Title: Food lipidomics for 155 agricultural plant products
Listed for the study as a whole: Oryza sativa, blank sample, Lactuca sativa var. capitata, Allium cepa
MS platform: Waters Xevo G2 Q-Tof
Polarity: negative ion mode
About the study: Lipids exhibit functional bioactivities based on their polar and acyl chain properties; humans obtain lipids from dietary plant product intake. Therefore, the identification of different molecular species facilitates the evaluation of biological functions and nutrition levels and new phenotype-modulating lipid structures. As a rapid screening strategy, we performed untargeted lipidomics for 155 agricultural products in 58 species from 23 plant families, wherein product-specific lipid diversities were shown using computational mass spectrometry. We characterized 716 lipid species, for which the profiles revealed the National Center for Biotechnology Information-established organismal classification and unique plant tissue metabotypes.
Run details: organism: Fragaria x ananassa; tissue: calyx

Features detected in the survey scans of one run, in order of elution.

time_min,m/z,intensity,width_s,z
1.53,210.950,1.9e2,3,-
1.53,159.979,3.8e2,2,-
1.53,115.004,3.2e2,2,-
1.53,322.716,3.2e2,3,-
1.53,488.354,2.9e2,3,-
1.53,195.810,2.4e2,7,-
1.53,985.666,1.6e2,4,-
1.54,576.305,3.3e2,2,-
1.54,121.040,2.8e2,6,-
1.54,324.709,2.7e2,3,-
1.54,142.882,1.4e2,4,-
1.54,694.202,1.2e2,4,-
1.55,255.823,2.3e2,2,-
1.55,106.041,1.2e2,6,-
1.55,133.015,4.2e2,4,-
1.55,477.072,1.9e2,4,-
1.55,123.055,1.9e2,3,-
1.56,322.713,3.6e2,2,-
1.56,293.213,1.7e2,2,-
1.56,197.808,2.4e2,3,-
1.56,636.190,1.9e2,2,-
1.57,561.313,3.4e2,2,-
1.57,621.268,2.2e2,3,-
1.57,320.709,1.6e2,4,-
1.58,634.188,5.7e2,3,-
1.58,300.997,3.8e2,5,-
1.60,513.306,6.2e2,4,-
1.60,549.283,4.4e2,4,-
1.60,576.306,2.5e2,3,-
1.60,142.885,1.8e2,4,-
1.60,182.837,1.5e2,8,-
1.60,107.024,1.1e2,3,-
1.62,477.064,3.5e2,4,-
1.62,539.325,3.1e2,3,-
1.62,692.196,2.4e2,4,-
1.62,592.256,1.2e2,5,-
1.63,694.207,4.2e2,4,-
1.63,447.064,2.6e2,5,-
1.64,324.714,2.2e2,5,-
1.65,871.478,2.6e2,5,-
